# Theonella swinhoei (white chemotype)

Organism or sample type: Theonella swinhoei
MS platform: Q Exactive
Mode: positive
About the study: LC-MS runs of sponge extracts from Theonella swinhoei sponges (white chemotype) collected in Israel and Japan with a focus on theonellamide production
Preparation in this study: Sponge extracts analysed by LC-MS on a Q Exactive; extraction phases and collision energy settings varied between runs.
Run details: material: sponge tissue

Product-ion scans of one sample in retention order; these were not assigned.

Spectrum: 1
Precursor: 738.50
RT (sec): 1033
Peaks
120.9660=7, 164.0080=19,
237.2211=4, 311.2575=4,
549.4870=100, 550.4902=45,
575.5013=8, 576.5028=3,
597.4856=16, 598.4864=7,
695.4627=5, 738.5092=3

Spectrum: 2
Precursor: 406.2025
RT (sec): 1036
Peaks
94.0656=3, 119.0604=2,
195.0914=4, 212.1179=100,
213.1214=15, 313.1443=9,
406.2022=25

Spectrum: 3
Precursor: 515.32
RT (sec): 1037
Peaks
104.0709=29, 105.0742=1,
122.0810=1, 198.9742=3,
325.2746=4, 326.2766=1,
423.1877=2, 459.2473=1,
515.3182=100

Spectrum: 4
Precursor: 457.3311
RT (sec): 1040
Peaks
85.0287=4, 213.1270=19,
439.3173=12, 440.4088=100

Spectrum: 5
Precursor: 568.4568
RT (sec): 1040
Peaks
81.0705=4, 102.0913=4,
123.1169=26, 124.1199=2,
311.2937=10, 328.3194=4,
368.3514=100, 369.3549=27,
394.3686=4, 524.4617=2,
568.4563=27

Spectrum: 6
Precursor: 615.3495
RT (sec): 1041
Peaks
57.0707=4, 71.0863=4,
81.0702=2, 83.0860=4,
85.1017=2, 95.0858=6,
97.1017=5, 109.1015=4,
133.0862=4, 155.0106=4,
299.2940=3, 354.3366=20,
355.3194=100, 356.3229=23

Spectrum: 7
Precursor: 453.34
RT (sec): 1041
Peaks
58.0659=100, 69.0706=3,
71.0863=3, 73.0290=4,
76.0762=3, 81.0704=4,
89.0601=13, 95.0859=4,
101.0712=3, 109.1013=3,
121.1016=3, 123.1168=3,
133.0858=9, 155.0102=11,
239.1488=9, 277.1585=3,
295.1698=7, 299.2568=22,
300.2608=3, 313.2725=18,
363.2889=9, 453.3354=3

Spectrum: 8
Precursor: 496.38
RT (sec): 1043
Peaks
86.0969=4, 104.1073=72,
105.1106=3, 184.0731=100,
185.0766=5, 325.2727=11,
478.3285=11, 479.3327=3

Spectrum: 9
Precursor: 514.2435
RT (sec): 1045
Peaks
56.0505=7, 89.0605=3,
104.0709=100, 105.0742=4,
122.0812=2, 149.0233=3,
198.9746=7, 235.0980=2,
321.1689=28, 322.1729=3,
325.2733=15, 326.2748=2,
423.1919=7

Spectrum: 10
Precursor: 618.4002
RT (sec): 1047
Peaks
83.0497=2, 149.0596=4,
163.1115=4, 267.1220=100,
268.1260=11, 323.1845=94,
324.1877=15, 341.3044=3,
415.1743=49, 416.1775=10,
433.1851=10, 471.2374=27,
472.2426=8, 527.2997=27,
528.3034=7

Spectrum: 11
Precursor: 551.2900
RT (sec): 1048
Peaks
104.1073=38, 105.1108=2,
184.0732=100, 185.0764=7,
370.3312=7, 388.3435=3,
396.3055=2, 447.2878=2,
532.3728=3, 533.2790=76,
534.2833=35, 551.2898=37

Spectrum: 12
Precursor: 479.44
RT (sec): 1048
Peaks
85.0292=3, 92.1063=4,
155.0110=6, 227.1574=6,
308.2946=5, 325.2740=5,
339.2888=100, 419.2561=6,
421.2925=3, 421.3588=2,
423.3760=18, 424.3793=5,
461.4268=19, 462.4323=7,
479.4378=44

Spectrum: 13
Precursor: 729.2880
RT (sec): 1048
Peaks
80.0344=5, 215.0082=7,
298.2720=7, 336.8511=6,
443.2840=7, 729.2897=100

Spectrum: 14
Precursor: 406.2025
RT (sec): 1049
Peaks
195.0918=4, 212.1179=100,
213.1214=13, 313.1439=9,
406.2022=24

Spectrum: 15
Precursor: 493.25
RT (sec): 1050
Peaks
96.9959=3, 97.1025=4,
104.1076=13, 118.0117=3,
176.9926=6, 184.0739=15,
195.0026=100, 299.2585=28,
300.2573=4, 339.2888=27,
353.3049=8, 363.1718=18,
364.1746=5, 401.2055=4,
417.2957=79, 418.3030=22,
419.2343=18, 420.2377=5,
457.3266=4, 474.3845=4,
475.3419=5, 493.2516=46

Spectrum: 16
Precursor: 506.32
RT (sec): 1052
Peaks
81.0705=4, 83.0861=3,
95.0859=4, 97.0649=3,
97.1019=2, 109.1014=4,
121.1015=5, 123.1175=3,
129.0546=4, 135.1159=2,
161.1325=4, 176.9924=3,
195.0026=53, 273.2558=18,
274.2613=3, 313.2725=16,
316.7459=2, 365.3043=100,
366.3070=28, 434.8459=2

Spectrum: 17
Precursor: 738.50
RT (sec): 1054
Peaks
120.9663=7, 164.0079=20,
237.2212=4, 311.2566=3,
549.4869=100, 550.4905=40,
575.5004=9, 576.5065=4,
597.4851=21, 598.4866=9,
695.4596=6, 696.4690=3,
738.5002=4

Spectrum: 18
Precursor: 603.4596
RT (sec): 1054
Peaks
74.9751=4, 81.0706=7,
104.1070=7, 119.1276=5,
135.1163=7, 144.0108=5,
154.8161=5, 291.1933=9,
293.2079=11, 347.2173=11,
348.2173=5, 435.1721=5,
440.3521=8, 459.2486=9,
603.4592=100

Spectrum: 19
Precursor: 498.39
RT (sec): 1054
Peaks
60.0814=5, 86.0969=3,
89.0601=5, 104.1073=75,
105.1105=21, 109.1012=3,
133.0861=3, 184.0733=100,
185.0767=27, 186.0777=3,
257.1182=4, 266.2682=3,
325.2733=27, 326.2772=11,
479.3354=5, 480.3839=70,
481.3853=18, 498.3914=5

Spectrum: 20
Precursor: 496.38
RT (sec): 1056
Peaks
86.0969=3, 89.0603=2,
104.1073=71, 105.1106=4,
184.0731=100, 185.0765=5,
325.2727=11, 478.3280=12,
479.3324=3

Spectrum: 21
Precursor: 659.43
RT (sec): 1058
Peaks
91.9032=2, 92.1063=10,
103.8767=3, 107.0857=3,
133.0857=5, 187.2360=3,
194.0547=2, 217.1953=3,
235.2046=3, 286.9896=31,
294.2409=3, 304.9984=3,
313.2699=5, 330.2171=19,
341.2081=100, 342.2116=21,
517.4714=3, 543.9455=3,
606.5064=17

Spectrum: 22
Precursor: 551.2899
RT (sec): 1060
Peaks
60.0816=2, 69.0707=4,
81.0702=5, 86.0970=4,
89.9933=3, 92.0990=7,
95.0861=3, 104.1074=39,
156.8934=3, 184.0730=100,
353.0112=4, 402.2427=3,
523.6476=3, 533.2790=99,
534.2830=41, 551.2849=24

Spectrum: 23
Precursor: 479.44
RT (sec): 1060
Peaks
69.0453=6, 89.0605=3,
95.0858=3, 109.1017=3,
133.0858=3, 155.0103=4,
225.1411=3, 227.1574=15,
263.1252=9, 308.2941=10,
310.1260=17, 325.2753=4,
339.2889=100, 378.7465=3,
419.2552=6, 421.3596=3,
423.3758=44, 424.3788=14,
432.2336=13, 461.4290=38,
462.4305=19, 479.4384=89

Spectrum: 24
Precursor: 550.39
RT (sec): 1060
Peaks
81.0703=2, 83.0864=2,
92.1064=3, 95.0859=4,
97.1016=4, 104.1072=31,
184.0731=62, 185.0769=3,
396.3063=4, 532.3737=7,
533.2786=100, 550.3890=7

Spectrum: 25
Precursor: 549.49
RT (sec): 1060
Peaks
81.0706=4, 83.0859=4,
86.0972=5, 95.0859=5,
104.1074=43, 121.1017=3,
123.1168=4, 133.0853=4,
184.0732=100, 211.8589=3,
249.1555=3, 266.8748=3,
396.3076=6, 473.2989=3,
532.3764=6, 533.2778=15,
549.4920=19

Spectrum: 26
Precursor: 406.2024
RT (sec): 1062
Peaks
94.0656=3, 195.0914=4,
212.1180=100, 213.1215=16,
279.1730=5, 313.1445=8,
406.2026=27

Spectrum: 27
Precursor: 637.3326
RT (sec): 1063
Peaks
51.9502=3, 80.9688=3,
84.0497=3, 89.0598=4,
92.1063=12, 95.0853=3,
99.0889=3, 172.1721=4,
173.0838=3, 283.0185=100,
355.3203=30, 356.3235=5,
485.8958=4

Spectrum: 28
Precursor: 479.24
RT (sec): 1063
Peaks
69.0453=4, 133.0855=4,
141.0159=5, 155.0101=3,
155.1426=3, 184.0725=3,
225.1409=4, 227.1569=21,
263.1245=21, 308.2942=4,
310.1259=40, 311.1300=5,
325.2741=6, 339.2888=100,
385.2346=9, 423.3745=41,
424.3765=16, 432.2351=27,
433.2404=3, 461.4263=45,
462.4297=22, 479.2422=20

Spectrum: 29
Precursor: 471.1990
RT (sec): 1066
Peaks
57.0707=2, 69.0705=2,
71.0861=3, 74.0973=2,
81.0703=3, 83.0862=2,
89.0602=2, 92.1002=3,
95.0858=6, 97.1015=2,
109.1014=3, 111.1168=2,
133.0852=2, 155.0100=3,
227.2008=2, 257.1526=3,
270.2420=3, 275.1632=31,
276.1670=6, 299.2575=70,
300.2612=13, 471.1980=100

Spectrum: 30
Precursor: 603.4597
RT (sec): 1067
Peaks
85.0899=4, 104.1075=6,
163.8777=4, 167.1512=4,
250.0638=5, 291.1920=22,
347.2205=9, 519.3436=5,
540.7852=4, 603.4592=100

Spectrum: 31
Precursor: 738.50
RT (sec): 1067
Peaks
120.9665=9, 164.0083=25,
237.2212=2, 549.4875=100,
550.4907=35, 575.5053=10,
597.4854=24, 598.4867=11,
695.4624=7, 696.4680=3,
738.5070=5

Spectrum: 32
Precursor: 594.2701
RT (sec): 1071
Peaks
69.0707=3, 99.0804=3,
105.0337=23, 123.0441=2,
191.1064=100, 192.1101=10,
221.1168=36, 222.1184=2,
369.1316=3

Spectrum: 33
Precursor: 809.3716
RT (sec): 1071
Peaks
80.8676=7, 89.0602=10,
104.9219=6, 114.1472=7,
133.0868=9, 152.1686=8,
260.8414=7, 809.3680=100

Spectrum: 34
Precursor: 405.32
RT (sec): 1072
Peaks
212.1178=100, 279.1739=20,
280.1788=7, 313.1450=9

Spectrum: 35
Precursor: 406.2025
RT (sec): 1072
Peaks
94.0655=2, 95.0859=2,
119.0606=3, 195.0916=3,
212.1179=100, 213.1212=14,
279.1738=8, 280.1796=5,
281.1884=2, 313.1438=8,
314.1468=3, 406.2021=23

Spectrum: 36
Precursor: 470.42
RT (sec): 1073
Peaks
213.1272=5, 227.2000=7,
239.1431=5, 245.1537=4,
247.1320=5, 257.1529=12,
259.1691=4, 270.2425=7,
273.1482=5, 275.1635=100,
295.1685=3, 299.2572=30,
435.3242=9, 453.3360=15,
470.4192=6

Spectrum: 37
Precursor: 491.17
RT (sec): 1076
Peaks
208.1224=1, 230.8978=1,
298.2736=2, 324.9461=1,
363.1717=7, 419.2336=5,
447.2482=10, 448.2511=2,
480.6603=1, 491.1672=100

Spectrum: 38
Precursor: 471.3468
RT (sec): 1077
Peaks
95.0860=7, 97.0284=3,
111.1175=3, 152.8225=3,
155.0101=6, 205.0981=3,
227.2003=21, 228.2036=5,
253.2754=4, 270.2421=22,
275.1636=36, 299.2570=100,
300.2610=21, 322.1724=6,
344.2581=4, 454.4247=6,
471.3460=19

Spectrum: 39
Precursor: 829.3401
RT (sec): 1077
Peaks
87.9295=5, 92.0990=12,
175.0332=5, 321.1689=9,
363.8317=7, 488.9295=6,
530.2035=8, 657.4929=7,
829.3345=100

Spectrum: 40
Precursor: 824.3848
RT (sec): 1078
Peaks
69.0705=6, 149.0233=47,
167.0340=5, 183.0631=3,
188.1551=2, 199.0768=3,
217.0859=4, 235.0963=39,
236.0992=3, 245.7791=2,
253.1074=4, 303.1613=4,
321.1685=100, 322.1721=16,
332.2713=3, 469.1832=9,
555.2543=10, 556.2627=3,
684.2313=3

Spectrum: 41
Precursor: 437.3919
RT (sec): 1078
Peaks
89.0602=30, 107.9682=3,
133.0855=27, 227.2009=6,
239.1497=18, 381.3324=13,
382.3347=4, 437.3908=100

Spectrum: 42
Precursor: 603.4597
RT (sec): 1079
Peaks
84.0764=4, 104.1076=5,
291.1926=29, 292.1978=4,
293.2084=7, 347.2172=7,
487.0758=4, 603.4568=100

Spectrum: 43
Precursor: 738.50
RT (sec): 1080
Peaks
120.9664=13, 164.0084=32,
206.2408=3, 446.8641=3,
465.4583=2, 549.4871=100,
550.4903=44, 554.6257=2,
575.5077=16, 597.4853=27,
598.4882=9, 695.4636=11

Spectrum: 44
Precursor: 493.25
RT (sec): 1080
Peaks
89.0604=6, 176.9920=12,
184.0723=7, 195.0030=100,
298.2726=8, 299.2575=31,
353.3033=7, 363.1718=36,
364.1757=8, 417.3010=7,
419.2343=13, 476.3010=8

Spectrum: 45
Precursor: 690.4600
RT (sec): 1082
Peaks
109.1014=2, 237.2198=5,
239.2367=3, 259.1688=79,
260.1715=13, 285.2407=2,
549.4870=100, 550.4901=46

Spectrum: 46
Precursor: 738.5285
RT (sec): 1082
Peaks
59.9668=5, 64.8990=5,
70.1044=5, 87.9598=5,
94.8888=6, 95.0862=7,
120.9665=23, 121.1028=6,
152.1989=6, 164.0079=41,
237.2249=8, 289.8931=6,
314.0960=7, 414.2839=7,
549.4840=100, 549.5587=8,
550.4916=39, 575.5075=13,
597.4856=13, 598.4794=8

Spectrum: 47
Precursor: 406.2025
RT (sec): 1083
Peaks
94.0657=3, 195.0917=5,
212.1180=100, 213.1213=15,
223.1305=6, 279.1738=5,
280.1786=3, 313.1443=10,
314.1475=2, 406.2023=24

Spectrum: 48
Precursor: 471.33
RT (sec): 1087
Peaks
74.0970=4, 83.0863=5,
107.9676=5, 109.1015=4,
155.0108=5, 270.2433=7,
299.2575=100, 299.2867=6,
300.2625=17, 307.0548=4,
454.4279=10, 471.3317=83

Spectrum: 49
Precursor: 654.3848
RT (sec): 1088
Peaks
63.9774=4, 69.0705=4,
82.8948=4, 92.1066=9,
95.0667=4, 105.0342=9,
129.0548=8, 147.0653=8,
180.0439=4, 191.1062=100,
197.1181=5, 215.1277=41,
301.2009=28, 405.2261=45,
406.2316=6, 429.2451=44,
430.2515=7, 508.0815=4

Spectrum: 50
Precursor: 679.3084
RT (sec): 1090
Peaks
55.0374=1, 68.9112=1,
123.9363=1, 191.1064=12,
375.8564=1, 679.3071=100

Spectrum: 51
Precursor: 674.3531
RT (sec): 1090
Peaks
69.0707=7, 105.0337=9,
129.0551=6, 147.0654=6,
191.1064=100, 192.1095=12,
215.1279=19, 283.1911=2,
301.2004=60, 302.2036=10,
449.2159=8

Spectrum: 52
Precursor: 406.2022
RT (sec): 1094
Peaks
94.0657=2, 195.0920=5,
212.1179=100, 213.1213=14,
313.1446=9, 319.1862=2,
406.2017=22

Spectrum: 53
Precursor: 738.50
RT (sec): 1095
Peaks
105.0739=2, 120.9663=11,
164.0081=28, 276.3214=3,
311.2563=3, 539.7457=3,
549.4867=100, 550.4910=54,
575.5047=13, 597.4841=23,
598.4850=6, 616.0299=3,
695.4648=11

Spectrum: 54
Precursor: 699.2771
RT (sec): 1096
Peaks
61.9937=1, 69.0706=2,
191.1066=15, 234.8929=1,
450.3075=1, 471.3625=1,
494.7750=2, 699.2758=100

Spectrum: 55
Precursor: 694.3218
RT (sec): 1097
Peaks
69.0705=10, 105.0335=9,
123.0441=4, 149.0231=46,
150.0265=4, 191.1063=100,
192.1099=9, 217.0854=3,
235.0959=37, 236.0993=3,
321.1690=39, 322.1716=7,
425.1945=25, 426.1971=8

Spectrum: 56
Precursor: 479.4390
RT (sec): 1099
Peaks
69.0456=6, 71.0862=6,
107.9673=11, 131.8560=6,
137.1315=7, 213.2199=5,
225.1416=9, 227.1573=11,
233.2110=5, 235.9711=5,
243.8271=5, 339.2902=8,
361.6577=7, 421.3624=8,
423.3762=61, 424.3784=7,
461.4275=70, 462.4319=13,
479.4369=100

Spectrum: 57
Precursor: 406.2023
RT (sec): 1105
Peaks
195.0913=4, 212.1179=100,
213.1214=14, 313.1435=7,
406.2021=23

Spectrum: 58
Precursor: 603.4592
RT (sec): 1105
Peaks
56.0071=5, 70.0120=6,
85.9387=6, 110.8556=6,
157.8106=6, 290.2598=7,
291.1930=29, 347.2204=13,
539.3882=7, 560.1078=8,
603.4605=100

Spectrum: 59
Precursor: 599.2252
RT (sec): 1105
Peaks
55.9451=4, 63.9011=5,
89.0605=19, 104.0651=5,
313.2741=9, 325.2361=6,
559.8381=7, 599.2247=100

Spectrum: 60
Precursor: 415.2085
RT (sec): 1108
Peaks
50.0336=4, 55.0438=4,
60.0454=9, 71.0865=6,
74.0969=5, 89.0606=10,
89.9092=5, 95.8635=5,
107.9669=5, 121.0652=5,
133.0866=6, 165.0916=10,
271.1555=7, 317.8219=6,
396.4204=10, 415.2080=100

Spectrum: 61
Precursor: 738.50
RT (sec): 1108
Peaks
120.9662=9, 121.1010=3,
164.0081=21, 239.2369=2,
459.2520=3, 549.4876=100,
550.4901=32, 575.5040=9,
597.4851=19, 598.4855=11,
695.4620=11, 738.5039=5

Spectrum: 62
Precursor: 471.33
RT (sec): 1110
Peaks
85.0291=14, 164.1383=3,
205.0943=3, 217.8256=3,
222.0192=2, 259.1698=6,
299.2577=33, 300.2614=5,
346.7811=3, 411.3470=3,
471.3298=100

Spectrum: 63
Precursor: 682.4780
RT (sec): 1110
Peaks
115.0867=16, 125.0645=9,
168.2015=6, 335.1634=7,
352.9738=8, 453.1670=8,
458.1909=9, 646.5010=100,
647.5048=31
